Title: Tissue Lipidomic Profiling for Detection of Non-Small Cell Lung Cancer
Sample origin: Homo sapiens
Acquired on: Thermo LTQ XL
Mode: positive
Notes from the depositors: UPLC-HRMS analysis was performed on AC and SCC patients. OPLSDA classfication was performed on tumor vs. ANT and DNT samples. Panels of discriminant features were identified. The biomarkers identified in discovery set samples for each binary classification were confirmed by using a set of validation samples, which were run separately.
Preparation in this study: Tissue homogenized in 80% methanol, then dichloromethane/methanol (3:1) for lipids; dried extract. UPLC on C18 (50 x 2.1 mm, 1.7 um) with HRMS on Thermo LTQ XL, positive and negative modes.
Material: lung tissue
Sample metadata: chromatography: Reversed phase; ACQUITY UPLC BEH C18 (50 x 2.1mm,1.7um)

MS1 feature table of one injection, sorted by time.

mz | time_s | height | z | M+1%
815.4853 | 249 | 5.2e5 | - | -
797.5516 | 249 | 4.8e5 | - | -
724.5257 | 249 | 3.8e5 | - | -
640.5144 | 250 | 1.1e6 | 1 | 66
758.5315 | 250 | 6.5e5 | - | -
412.4146 | 250 | 5.6e5 | - | -
878.5686 | 252 | 3.3e6 | 1 | 66
894.5991 | 252 | 1.3e6 | 1 | 48
686.5140 | 252 | 5.9e5 | - | -
843.6565 | 253 | 1.4e6 | 1 | 45
812.5797 | 253 | 1.0e6 | 1 | 46
724.4878 | 253 | 1.0e6 | 1 | 45
465.3448 | 253 | 6.0e5 | - | -
712.5267 | 254 | 3.4e6 | 1 | 50
691.5373 | 254 | 3.0e6 | 1 | 45
625.5227 | 254 | 9.9e5 | - | -
571.4719 | 254 | 6.4e5 | - | -
871.5469 | 254 | 3.8e5 | - | -
335.2576 | 255 | 6.5e6 | 1 | 24
832.5116 | 255 | 1.1e6 | - | -
521.4560 | 255 | 9.3e5 | - | -
710.4726 | 255 | 5.1e5 | - | -
388.2539 | 255 | 4.2e5 | - | -
493.3488 | 255 | 4.0e5 | - | -
103.1121 | 256 | 3.9e6 | - | -
842.5085 | 256 | 8.5e5 | - | -
758.5691 | 256 | 5.3e5 | - | -
826.5345 | 257 | 4.3e6 | 1 | 46
672.1654 | 257 | 1.3e6 | 1 | 60
226.1799 | 257 | 1.0e6 | - | -
236.1490 | 257 | 9.5e5 | - | -
700.5186 | 257 | 7.2e5 | - | -
448.4357 | 257 | 3.8e5 | - | -
750.5047 | 259 | 3.9e6 | 1 | 43
704.5118 | 259 | 1.9e6 | 1 | 23
735.4950 | 259 | 9.5e5 | - | -
325.2734 | 259 | 6.5e5 | - | -
416.2140 | 259 | 5.7e5 | - | -
524.3711 | 259 | 5.1e5 | - | -
660.4955 | 259 | 4.7e5 | - | -
664.4569 | 259 | 4.3e5 | - | -
309.2422 | 259 | 4.2e5 | - | -
363.2888 | 260 | 6.3e6 | 1 | 23
883.5315 | 260 | 4.5e6 | 1 | 51
786.5041 | 260 | 1.0e6 | - | -
668.4640 | 260 | 9.9e5 | 1 | 40
782.5315 | 260 | 9.8e5 | 1 | 46
734.5765 | 260 | 6.1e5 | - | -
784.5449 | 260 | 5.9e5 | - | -
100.0607 | 260 | 5.8e5 | - | -
496.3394 | 260 | 4.7e5 | - | -
766.4781 | 260 | 4.6e5 | - | -
657.2349 | 260 | 4.2e5 | - | -
750.5636 | 261 | 5.9e6 | 1 | 51
526.4826 | 261 | 3.9e6 | 1 | 34
653.4396 | 261 | 2.3e6 | 1 | 53
874.5423 | 261 | 1.7e6 | - | -
711.4943 | 261 | 1.6e6 | - | -
381.3510 | 261 | 8.5e5 | - | -
905.5133 | 261 | 7.4e5 | - | -
858.5221 | 261 | 6.5e5 | - | -
684.4820 | 261 | 6.0e5 | - | -
767.4825 | 261 | 4.8e5 | - | -
701.5204 | 261 | 4.6e5 | - | -
843.5132 | 262 | 2.6e6 | 1 | 50
725.5584 | 262 | 2.1e6 | - | -
753.5268 | 262 | 1.7e6 | - | -
726.5633 | 262 | 1.7e6 | - | -
744.5165 | 262 | 7.6e5 | - | -
844.6027 | 262 | 7.0e5 | - | -
732.5312 | 262 | 6.8e5 | - | -
552.4977 | 262 | 6.1e5 | - | -
862.6052 | 262 | 4.6e5 | - | -
566.4172 | 263 | 4.8e6 | 1 | 32
102.0917 | 263 | 4.2e6 | - | -
722.5327 | 263 | 3.9e6 | - | -
752.5795 | 263 | 3.1e6 | 1 | 70
736.4866 | 263 | 1.8e6 | 1 | 55
801.5232 | 263 | 7.3e5 | - | -
719.4843 | 263 | 7.0e5 | - | -
996.6450 | 263 | 4.0e5 | - | -
122.0813 | 264 | 5.0e6 | - | -
803.5213 | 264 | 3.9e6 | - | -
367.3354 | 264 | 3.4e6 | 1 | 33
547.4712 | 264 | 2.8e6 | 1 | 51
902.5649 | 264 | 2.1e6 | - | -
833.5157 | 264 | 1.4e6 | - | -
626.5348 | 264 | 1.4e6 | 1 | 46
737.5792 | 264 | 1.2e6 | - | -
875.5456 | 264 | 1.2e6 | - | -
825.6474 | 264 | 7.8e5 | - | -
902.6617 | 264 | 7.1e5 | - | -
787.5072 | 264 | 6.9e5 | - | -
820.5476 | 264 | 6.4e5 | - | -
786.5715 | 264 | 5.8e5 | - | -
876.6032 | 264 | 5.1e5 | - | -
852.6094 | 264 | 4.7e5 | - | -
283.2630 | 264 | 3.9e5 | - | -
802.5341 | 266 | 6.4e6 | - | -
864.5735 | 266 | 2.8e6 | 1 | 56
858.4807 | 266 | 2.3e6 | 1 | 68
810.5998 | 266 | 1.2e6 | 1 | 53
386.3509 | 266 | 9.6e5 | - | -
128.1237 | 266 | 5.6e5 | - | -
809.5876 | 266 | 4.9e5 | - | -
104.1154 | 266 | 3.8e5 | - | -
870.5985 | 267 | 4.8e6 | 1 | 56
698.4978 | 267 | 2.0e6 | 1 | 46
782.4955 | 268 | 2.7e6 | 1 | 45
850.5422 | 268 | 1.8e6 | - | -
818.5059 | 268 | 1.0e6 | - | -
777.5058 | 268 | 9.7e5 | - | -
847.5470 | 268 | 8.7e5 | 1 | 76
881.5134 | 268 | 6.2e5 | - | -
801.6455 | 268 | 5.7e5 | - | -
534.4865 | 268 | 4.5e5 | - | -
482.4560 | 269 | 1.5e6 | 1 | 40
275.2579 | 269 | 1.0e6 | - | -
736.5143 | 269 | 1.0e6 | - | -
739.5321 | 269 | 8.6e5 | - | -
1039.6389 | 269 | 6.0e5 | - | -
859.5310 | 270 | 4.4e6 | 1 | 51
716.5217 | 270 | 3.6e6 | - | -
713.4968 | 270 | 2.2e6 | 1 | 35
880.5834 | 270 | 2.0e6 | 1 | 65
464.4457 | 270 | 1.5e6 | 1 | 47
592.4693 | 270 | 1.4e6 | - | -
738.5278 | 270 | 1.1e6 | - | -
285.2420 | 270 | 9.3e5 | - | -
676.0126 | 270 | 7.0e5 | - | -
727.5685 | 270 | 6.4e5 | - | -
657.5303 | 270 | 5.9e5 | - | -
732.4821 | 270 | 4.3e5 | - | -
762.5042 | 271 | 5.0e6 | 1 | 47
766.5384 | 271 | 3.3e6 | 1 | 55
690.5064 | 271 | 1.9e6 | 1 | 56
168.8831 | 271 | 1.5e6 | - | -
851.5452 | 271 | 8.9e5 | - | -
675.0605 | 271 | 7.4e5 | - | -
169.1338 | 271 | 6.2e5 | - | -
554.5131 | 271 | 5.2e5 | - | -
888.5736 | 273 | 1.8e6 | 1 | 66
738.5816 | 273 | 9.3e5 | - | -
686.4736 | 273 | 8.1e5 | - | -
718.5298 | 273 | 4.3e5 | - | -
686.1805 | 274 | 4.6e6 | - | -
597.4869 | 274 | 4.5e6 | 1 | 54
687.1822 | 274 | 3.5e6 | 1 | 65
823.5450 | 274 | 2.3e6 | - | -
736.5589 | 274 | 2.1e6 | - | -
721.5825 | 274 | 7.6e5 | - | -
909.5471 | 274 | 6.3e5 | - | -
1022.6609 | 274 | 5.1e5 | - | -
195.1354 | 274 | 4.4e5 | - | -
786.5274 | 275 | 4.6e6 | 1 | 40
389.3045 | 275 | 3.8e6 | 1 | 32
751.5662 | 275 | 2.6e6 | - | -
803.5368 | 275 | 2.3e6 | - | -
716.4618 | 275 | 1.4e6 | - | -
721.5000 | 275 | 1.3e6 | 1 | 52
792.5512 | 275 | 1.3e6 | 1 | 48
780.6281 | 275 | 1.1e6 | - | -
169.6239 | 275 | 1.0e6 | - | -
840.5724 | 276 | 6.9e6 | 1 | 50
834.5886 | 276 | 1.8e6 | 1 | 54
770.5023 | 276 | 1.1e6 | - | -
678.0196 | 276 | 5.4e5 | - | -
1169.7134 | 278 | 4.0e6 | 1 | 58
490.4612 | 278 | 3.2e6 | 1 | 37
508.4718 | 278 | 2.9e6 | 1 | 36
846.5986 | 278 | 1.6e6 | 1 | 53
819.5126 | 278 | 1.3e6 | - | -
414.4299 | 278 | 5.4e5 | - | -
620.5002 | 280 | 2.0e6 | - | -
175.3869 | 280 | 1.8e6 | - | -
701.0629 | 280 | 8.7e5 | - | -
796.5831 | 280 | 6.4e5 | - | -
776.5187 | 281 | 4.5e6 | 1 | 50
779.5182 | 281 | 3.3e6 | - | -
824.5490 | 281 | 1.2e6 | - | -
701.0419 | 281 | 9.5e5 | - | -
813.5872 | 281 | 7.4e5 | - | -
175.6379 | 281 | 7.2e5 | - | -
136.0214 | 281 | 7.2e5 | - | -
312.2609 | 282 | 2.2e6 | - | -
698.5550 | 282 | 1.4e6 | - | -
733.5825 | 282 | 1.3e6 | - | -
755.1028 | 282 | 4.4e5 | - | -
627.2159 | 283 | 9.3e5 | - | -
888.6206 | 283 | 7.8e5 | - | -
739.5417 | 283 | 4.9e5 | - | -
726.5041 | 284 | 3.6e6 | - | -
745.5004 | 284 | 3.5e6 | - | -
812.5189 | 284 | 2.6e6 | 1 | 64
852.5505 | 284 | 2.5e6 | 1 | 46
860.6079 | 284 | 2.1e6 | - | -
622.4801 | 284 | 1.8e6 | - | -
754.5946 | 284 | 1.6e6 | - | -
626.2144 | 284 | 1.3e6 | - | -
792.4916 | 284 | 9.3e5 | - | -
